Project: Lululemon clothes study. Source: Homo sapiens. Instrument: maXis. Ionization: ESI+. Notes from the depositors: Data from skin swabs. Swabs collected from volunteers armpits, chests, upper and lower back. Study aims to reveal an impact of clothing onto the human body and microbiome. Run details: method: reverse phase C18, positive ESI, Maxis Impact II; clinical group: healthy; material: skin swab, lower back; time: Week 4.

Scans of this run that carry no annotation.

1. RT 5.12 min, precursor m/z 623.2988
data:
  91.051: 8
  149.135: 11
  209.052: 9
  223.132: 8
  231.106: 9
  236.119: 14
  249.122: 8
  265.140: 9
  291.154: 8
  307.185: 11
  349.965: 9
  417.236: 8
  435.201: 14
  436.215: 12
  437.216: 36
  449.261: 8
  507.293: 11
  621.277: 8
  621.329: 11
  621.378: 15
  621.410: 9
  623.305: 100

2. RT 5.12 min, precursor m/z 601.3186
data:
  95.083: 21
  99.044: 37
  100.081: 22
  183.119: 27
  187.100: 24
  189.112: 37
  193.153: 22
  227.128: 50
  230.253: 24
  335.221: 23
  401.211: 22
  407.213: 22
  409.227: 25
  413.222: 100
  415.233: 36
  484.299: 22
  563.288: 22
  565.298: 22
  583.316: 54
  584.317: 22
  598.328: 97
  599.327: 56

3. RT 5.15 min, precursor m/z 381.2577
data:
  91.056: 27
  95.056: 22
  97.069: 22
  99.044: 41
  109.062: 23
  175.049: 19
  195.173: 23
  207.099: 22
  220.140: 25
  227.061: 20
  250.197: 22
  257.073: 19
  264.129: 22
  323.189: 20
  349.227: 25
  351.195: 19
  373.682: 26
  374.194: 20
  379.200: 34
  379.252: 27
  379.665: 29
  381.261: 100

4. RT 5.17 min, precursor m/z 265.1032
data:
  125.090: 13
  135.079: 14
  169.052: 21
  187.057: 12
  188.939: 7
  194.911: 9
  203.024: 10
  215.169: 10
  227.063: 15
  236.091: 14
  246.093: 13
  247.132: 16
  247.176: 11
  261.095: 9
  265.105: 100

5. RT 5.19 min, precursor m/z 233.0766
data:
  143.086: 20
  173.076: 12
  175.060: 9
  175.094: 12
  181.084: 11
  204.126: 18
  214.148: 16
  217.075: 18
  217.122: 17
  223.146: 11
  230.987: 11
  233.076: 100

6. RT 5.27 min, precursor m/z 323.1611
data:
  95.085: 16
  101.068: 18
  121.101: 15
  133.065: 18
  140.049: 15
  161.063: 13
  171.080: 14
  174.065: 13
  176.083: 30
  177.085: 25
  184.090: 14
  201.967: 16
  203.109: 17
  209.073: 17
  244.124: 13
  276.115: 14
  287.207: 15
  304.191: 16
  313.133: 13
  321.201: 51
  321.237: 14
  323.165: 100

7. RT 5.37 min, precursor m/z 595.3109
data:
  98.033: 22
  111.083: 21
  117.071: 24
  129.093: 22
  157.086: 34
  177.094: 24
  179.095: 22
  197.078: 23
  202.082: 22
  251.123: 36
  268.157: 24
  281.136: 36
  282.146: 21
  305.222: 32
  337.103: 68
  371.190: 25
  393.141: 24
  393.238: 30
  405.226: 36
  436.231: 22
  593.340: 26
  595.316: 100

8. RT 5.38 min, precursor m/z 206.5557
data:
  97.996: 12
  105.033: 100
  149.098: 8
  160.990: 30
  178.999: 11
  180.136: 12
  184.005: 15
  194.967: 13
  195.050: 20
  197.010: 20
  200.221: 6
  204.056: 14

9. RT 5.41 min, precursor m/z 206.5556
data:
  100.988: 15
  105.034: 100
  106.010: 13
  106.035: 10
  160.994: 11
  161.996: 14
  171.949: 12
  178.997: 20
  188.974: 6
  195.052: 18
  197.013: 56
  201.000: 9

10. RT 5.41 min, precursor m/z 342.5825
data:
  104.995: 10
  105.034: 88
  106.037: 9
  141.125: 7
  149.059: 100
  163.076: 13
  163.113: 8
  182.961: 7
  194.981: 9
  209.116: 7
  211.131: 9
  212.985: 10
  220.987: 13
  226.953: 7
  231.001: 8
  238.999: 37
  240.009: 9
  267.008: 15
  283.026: 58
  285.026: 7
  286.030: 8
  287.017: 7

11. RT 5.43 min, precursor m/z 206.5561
data:
  105.033: 100
  105.054: 10
  137.008: 10
  156.854: 7
  160.990: 41
  161.993: 8
  179.000: 46
  184.006: 6
  195.009: 12
  196.056: 15
  196.134: 7
  196.960: 13
  197.008: 33
  197.985: 7
  201.011: 7
  201.257: 5
  204.054: 17
  205.055: 12

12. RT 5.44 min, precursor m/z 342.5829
data:
  105.035: 69
  106.036: 19
  121.100: 11
  133.095: 25
  139.074: 11
  149.059: 100
  150.068: 13
  155.109: 15
  162.963: 12
  164.085: 14
  183.177: 12
  194.939: 15
  194.981: 11
  199.163: 13
  241.229: 13
  266.991: 12
  267.016: 17
  269.012: 13
  275.159: 14
  283.025: 37
  285.028: 18
  340.359: 16

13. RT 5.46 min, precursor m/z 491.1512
data:
  105.035: 28
  105.068: 20
  106.038: 16
  149.058: 26
  155.103: 16
  179.007: 18
  184.069: 16
  230.149: 16
  243.980: 16
  261.150: 16
  285.184: 21
  303.152: 17
  334.054: 22
  334.098: 100
  336.088: 19
  336.188: 23
  428.224: 17
  475.111: 28
  481.741: 20
  488.322: 23
  489.282: 29
  489.314: 20

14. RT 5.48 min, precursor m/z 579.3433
data:
  95.085: 16
  111.864: 17
  113.098: 17
  156.117: 20
  217.060: 23
  261.107: 18
  263.117: 17
  283.198: 17
  302.169: 20
  320.224: 17
  323.228: 19
  337.105: 100
  338.109: 44
  345.205: 20
  353.134: 18
  371.227: 23
  439.278: 18
  461.259: 17
  535.312: 18
  576.330: 21
  577.347: 23
  579.350: 61

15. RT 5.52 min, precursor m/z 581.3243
data:
  80.025: 39
  183.040: 39
  185.099: 39
  186.094: 40
  191.102: 42
  227.130: 52
  261.124: 58
  263.175: 42
  265.107: 49
  267.156: 100
  336.220: 47
  339.113: 48
  339.244: 40
  387.994: 42
  389.231: 44
  407.208: 52
  455.235: 61
  462.268: 40
  483.255: 45
  578.306: 64
  578.352: 74
  579.343: 92

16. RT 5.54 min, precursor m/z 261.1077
data:
  108.993: 19
  113.061: 20
  114.061: 32
  119.086: 20
  179.069: 16
  192.141: 16
  197.201: 24
  203.072: 26
  205.106: 15
  209.121: 15
  234.079: 18
  235.110: 26
  236.002: 13
  243.169: 19
  245.123: 24
  249.237: 26
  261.109: 100

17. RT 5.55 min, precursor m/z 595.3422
data:
  95.050: 9
  100.087: 9
  136.084: 11
  137.087: 13
  195.115: 10
  283.147: 12
  309.129: 20
  311.173: 11
  333.240: 10
  337.278: 14
  351.215: 12
  377.198: 10
  386.720: 13
  407.241: 12
  426.265: 10
  435.237: 12
  589.364: 10
  591.537: 11
  592.225: 10
  593.326: 24
  593.372: 15
  595.342: 100

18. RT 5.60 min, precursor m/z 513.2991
data:
  133.100: 41
  189.124: 31
  227.131: 46
  233.042: 33
  241.944: 30
  245.074: 31
  255.142: 30
  263.202: 33
  267.034: 30
  352.103: 29
  365.688: 31
  366.717: 32
  399.162: 35
  415.239: 28
  435.705: 30
  467.265: 98
  468.265: 66
  483.265: 30
  511.256: 31
  511.293: 35
  511.349: 36
  513.305: 100

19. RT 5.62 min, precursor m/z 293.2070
data:
  85.103: 23
  95.044: 31
  99.042: 29
  149.096: 34
  151.114: 31
  161.098: 44
  180.086: 28
  184.128: 26
  190.115: 22
  193.109: 22
  204.072: 25
  209.084: 32
  209.130: 25
  217.049: 22
  219.045: 23
  221.115: 31
  223.130: 21
  249.146: 39
  256.132: 23
  276.164: 23
  284.147: 28
  293.207: 100

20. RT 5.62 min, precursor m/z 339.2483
data:
  81.077: 25
  89.055: 24
  94.076: 25
  132.093: 23
  179.122: 32
  189.114: 36
  190.952: 28
  191.157: 24
  193.117: 25
  196.137: 29
  226.098: 33
  241.016: 35
  245.064: 36
  261.183: 24
  263.072: 28
  275.202: 33
  295.230: 29
  301.097: 24
  301.124: 32
  328.174: 30
  335.017: 27
  337.104: 100

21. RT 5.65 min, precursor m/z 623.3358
data:
  87.044: 23
  95.086: 33
  125.095: 20
  129.089: 21
  179.040: 22
  213.112: 22
  273.182: 20
  297.191: 26
  313.204: 20
  313.238: 27
  320.171: 21
  417.260: 20
  432.294: 20
  437.169: 20
  439.220: 20
  441.196: 20
  456.217: 23
  520.997: 22
  589.350: 26
  621.294: 40
  621.406: 40
  623.340: 100

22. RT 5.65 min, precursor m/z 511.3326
data:
  92.051: 17
  99.030: 18
  159.117: 17
  161.138: 16
  170.123: 17
  215.120: 20
  225.043: 19
  244.095: 16
  257.181: 16
  259.120: 17
  267.157: 29
  269.213: 41
  291.196: 17
  314.159: 18
  333.167: 35
  375.210: 18
  391.210: 17
  475.316: 24
  495.268: 17
  509.316: 24
  509.369: 36
  511.339: 100

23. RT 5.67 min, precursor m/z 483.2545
data:
  107.046: 22
  129.048: 27
  176.100: 21
  193.081: 18
  198.097: 18
  212.087: 17
  212.218: 20
  213.115: 20
  215.140: 17
  219.099: 22
  223.141: 17
  235.120: 24
  236.150: 21
  316.221: 17
  338.672: 21
  347.221: 21
  377.178: 22
  391.735: 23
  453.330: 22
  475.751: 20
  481.283: 40
  483.256: 100

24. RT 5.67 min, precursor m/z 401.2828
data:
  105.069: 16
  109.102: 19
  121.072: 15
  123.119: 14
  131.081: 19
  225.186: 15
  247.098: 15
  259.166: 14
  267.044: 17
  271.157: 16
  281.255: 14
  282.150: 14
  287.082: 15
  289.215: 17
  294.677: 16
  299.058: 15
  340.173: 19
  341.129: 20
  357.192: 15
  360.141: 15
  399.283: 17
  401.289: 100

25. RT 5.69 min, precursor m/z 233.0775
data:
  85.963: 20
  119.088: 26
  173.079: 17
  190.162: 12
  199.074: 14
  202.117: 17
  217.202: 14
  225.979: 22
  233.078: 100

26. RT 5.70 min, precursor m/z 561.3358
data:
  97.064: 22
  101.062: 22
  107.089: 23
  141.095: 20
  231.206: 22
  235.137: 27
  242.201: 22
  280.133: 23
  337.193: 20
  347.220: 20
  373.207: 22
  378.181: 21
  389.182: 21
  421.269: 20
  457.274: 38
  474.332: 22
  484.233: 27
  515.343: 27
  523.393: 21
  558.392: 24
  559.335: 58
  561.342: 100

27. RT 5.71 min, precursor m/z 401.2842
data:
  93.068: 9
  97.099: 13
  123.046: 10
  125.096: 10
  137.097: 10
  171.104: 10
  178.178: 8
  190.954: 8
  208.089: 8
  211.096: 8
  213.077: 9
  237.145: 9
  245.155: 8
  253.056: 10
  257.134: 8
  273.263: 15
  275.199: 11
  351.150: 9
  362.241: 9
  382.678: 8
  386.263: 8
  401.285: 100

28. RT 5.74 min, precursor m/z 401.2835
data:
  173.118: 11
  195.132: 13
  201.142: 10
  213.048: 11
  215.057: 12
  217.137: 12
  218.080: 10
  222.125: 9
  239.731: 11
  267.086: 12
  274.162: 10
  281.251: 10
  282.137: 10
  303.299: 11
  309.202: 11
  319.146: 11
  353.344: 11
  362.154: 10
  368.679: 14
  381.701: 12
  399.251: 17
  401.286: 100

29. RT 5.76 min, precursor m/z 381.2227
data:
  85.095: 76
  125.126: 81
  149.103: 62
  175.096: 76
  187.077: 76
  190.953: 60
  197.070: 71
  222.103: 100
  223.152: 71
  226.092: 69
  255.122: 60
  263.082: 69
  263.156: 81
  287.044: 67
  294.095: 57
  296.295: 64
  316.160: 81
  328.230: 67
  331.189: 62
  337.167: 69
  358.313: 60
  373.193: 76

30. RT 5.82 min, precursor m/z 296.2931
data:
  97.119: 11
  99.080: 11
  122.071: 13
  133.088: 9
  161.136: 13
  171.135: 11
  177.113: 12
  177.163: 11
  225.052: 9
  235.241: 11
  239.238: 9
  251.213: 9
  259.207: 10
  268.879: 10
  275.179: 14
  277.058: 10
  278.233: 10
  279.232: 13
  281.244: 11
  283.148: 13
  284.184: 13
  296.295: 100
